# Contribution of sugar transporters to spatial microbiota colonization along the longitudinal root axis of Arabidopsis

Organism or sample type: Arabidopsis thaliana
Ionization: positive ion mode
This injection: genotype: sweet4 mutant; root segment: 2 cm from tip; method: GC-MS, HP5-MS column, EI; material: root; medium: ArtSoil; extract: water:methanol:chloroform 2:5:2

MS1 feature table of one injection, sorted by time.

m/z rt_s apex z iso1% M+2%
129.0 396 8.2e3 - - -
115.0 396 6.7e3 - - -
143.0 396 6.4e3 - - -
160.1 396 4.8e3 - - -
109.1 396 4.5e3 - - -
111.1 396 4.4e3 - - -
146.1 396 4.2e3 - - -
173.1 396 3.3e3 - - -
66.9 396 3.3e3 - - -
144.0 396 2.3e3 - - -
114.0 396 1.5e3 - - -
95.0 396 1.7e3 - - -
113.1 397 7.5e3 - - -
89.0 397 2.4e3 - - -
85.1 397 1.0e4 - - -
84.1 397 5.7e3 - - -
99.0 397 2.3e3 - - -
151.0 399 4.9e3 - - -
244.0 400 8.4e3 1 20 9
152.0 400 2.0e3 - - -
274.0 400 1.6e3 1 18 -
146.1 400 3.6e3 - - -
100.0 400 6.3e3 - - -
191.0 400 3.2e3 - - -
101.1 400 2.9e3 - - -
190.1 401 8.7e3 - - -
218.1 401 4.5e3 1 24 14
94.0 401 3.4e3 - - -
128.0 401 3.2e3 - - -
101.9 401 2.1e3 - - -
84.0 401 2.0e3 - - -
114.0 401 1.7e3 - - -
71.1 401 6.7e3 - - -
85.0 401 4.5e3 - - -
204.0 401 3.5e3 1 21 16
129.0 404 1.4e3 - - -
217.0 404 1.6e3 - - -
155.0 406 2.0e3 - - -
183.0 409 1.8e3 - - -
240.0 411 8.8e3 1 22 8
155.0 411 8.5e3 1 15 12
225.0 411 7.7e3 1 26 16
105.0 411 6.0e3 - - -
278.1 411 4.6e3 1 30 16
332.0 411 4.6e3 1 29 26
221.1 411 4.5e3 1 21 12
205.0 411 3.6e3 1 24 -
204.1 411 3.1e3 - - -
176.0 411 2.1e3 - - -
151.0 411 1.8e3 - - -
208.9 411 1.5e3 - - -
71.0 411 5.2e3 - - -
123.1 412 7.5e3 - - -
138.1 412 7.2e3 - - -
112.0 412 4.7e3 - - -
108.0 412 4.6e3 - - -
101.0 412 3.5e3 - - -
113.0 412 2.3e3 - - -
96.1 412 1.1e4 - - -
124.1 412 1.0e4 1 13 -
122.1 412 9.5e3 - - -
67.0 412 9.3e3 - - -
81.0 412 9.2e3 - - -
95.1 412 8.4e3 - - -
80.1 412 7.1e3 - - -
141.1 412 6.9e3 - - -
94.0 412 6.6e3 - - -
68.0 412 5.1e3 - - -
111.1 412 4.7e3 - - -
93.0 412 4.1e3 - - -
140.1 412 2.9e3 - - -
121.0 412 2.7e3 - - -
109.0 412 2.7e3 - - -
114.0 412 2.6e3 - - -
65.0 412 2.2e3 - - -
168.1 412 1.8e3 - - -
207.0 414 6.1e3 1 24 19
266.9 414 1.6e3 1 25 -
325.1 414 9.8e3 1 28 18
265.0 414 3.7e3 1 31 -
192.9 414 2.4e3 1 17 -
191.0 414 2.2e3 - - -
267.0 414 1.6e3 1 25 -
249.0 415 2.8e3 1 21 -
228.0 415 5.1e3 1 15 7
129.0 415 2.6e3 - - -
81.1 416 9.7e3 - - -
67.0 416 9.0e3 - - -
96.1 416 1.1e4 - - -
124.1 416 1.1e4 1 14 -
138.1 416 7.9e3 - - -
122.1 416 7.9e3 - - -
95.1 416 7.2e3 - - -
80.0 416 6.6e3 - - -
123.1 416 6.4e3 - - -
94.1 416 6.4e3 - - -
141.1 416 6.2e3 - - -
68.1 416 5.6e3 - - -
111.1 416 4.4e3 - - -
112.0 416 4.1e3 - - -
93.1 416 4.0e3 - - -
101.0 416 3.7e3 - - -
140.1 416 3.1e3 - - -
121.0 416 2.9e3 - - -
114.0 416 2.7e3 - - -
65.0 416 2.2e3 - - -
146.0 417 3.0e3 - - -
113.0 418 6.7e3 - - -
251.1 418 9.5e3 1 26 11
161.0 418 2.0e3 - - -
182.0 418 1.9e3 - - -
112.1 418 2.4e3 - - -
68.1 419 7.9e3 - - -
171.0 419 7.4e3 - - -
109.0 419 5.2e3 - - -
195.0 419 2.1e3 - - -
167.0 419 1.4e3 - - -
210.0 419 7.9e3 - - -
156.0 419 4.4e3 - - -
114.0 419 3.9e3 - - -
99.0 419 2.7e3 - - -
102.0 419 2.6e3 - - -
120.0 419 2.2e3 - - -
144.0 419 1.8e3 - - -
161.9 419 1.3e3 - - -
212.1 419 5.8e3 1 26 -
143.0 419 5.5e3 - - -
220.1 419 3.4e3 - - -
206.0 419 1.3e3 - - -
196.0 419 1.3e3 - - -
219.0 419 2.0e3 - - -
190.0 420 2.8e3 - - -
175.0 420 1.3e3 - - -
145.0 420 3.0e3 - - -
173.0 420 2.7e3 - - -
204.0 420 1.7e3 - - -
189.0 420 1.4e3 - - -
125.0 421 5.2e3 - - -
169.0 421 3.1e3 - - -
95.0 421 2.0e3 - - -
225.0 422 5.1e3 - - -
221.1 422 3.3e3 - - -
332.0 422 1.4e3 1 37 -
205.0 422 3.1e3 - - -
162.0 422 1.6e3 - - -
150.1 424 6.8e3 - - -
121.9 424 2.3e3 - - -
92.0 424 2.2e3 - - -
144.0 427 1.2e4 - - -
158.0 427 9.2e3 - - -
176.0 427 8.9e3 - - -
85.1 427 7.5e3 - - -
99.0 427 6.6e3 - - -
113.0 427 5.8e3 - - -
114.0 427 5.0e3 - - -
143.0 427 5.0e3 - - -
151.0 427 4.9e3 - - -
189.1 427 4.6e3 - - -
129.0 427 3.8e3 - - -
173.0 427 1.5e3 - - -
188.0 427 8.8e3 - - -
177.0 428 4.5e3 - - -
281.0 428 2.1e3 - - -
154.0 429 2.2e3 - - -
82.9 429 1.8e3 - - -
339.0 429 1.7e3 1 38 -
248.9 429 1.4e3 - - -
81.0 429 9.9e3 - - -
111.0 429 7.1e3 - - -
250.9 429 1.7e3 1 22 -
323.0 429 1.5e3 - - -
231.0 429 1.4e3 - - -
113.1 429 7.7e3 - - -
98.0 429 3.2e3 - - -
112.0 429 3.1e3 - - -
84.0 429 2.9e3 - - -
216.0 429 1.5e3 - - -
68.0 429 1.3e3 - - -
142.0 430 9.6e3 - - -
129.0 432 4.5e3 - - -
145.0 432 1.4e3 - - -
101.0 432 6.3e3 - - -
116.0 432 4.0e3 - - -
173.0 432 2.8e3 - - -
160.0 432 2.0e3 1 18 -
111.0 433 3.5e3 - - -
82.0 433 1.4e3 - - -
146.1 436 4.1e3 - - -
188.0 436 2.4e3 - - -
170.0 436 1.7e3 - - -
171.0 436 1.3e3 - - -
165.0 436 1.6e3 - - -
355.0 437 5.4e3 1 35 21
266.9 437 4.5e3 - - -
152.0 437 4.2e3 - - -
267.9 437 1.4e3 - - -
139.9 437 1.3e3 - - -
221.0 437 1.4e3 - - -
191.0 440 2.5e3 - - -
116.0 440 1.9e3 - - -
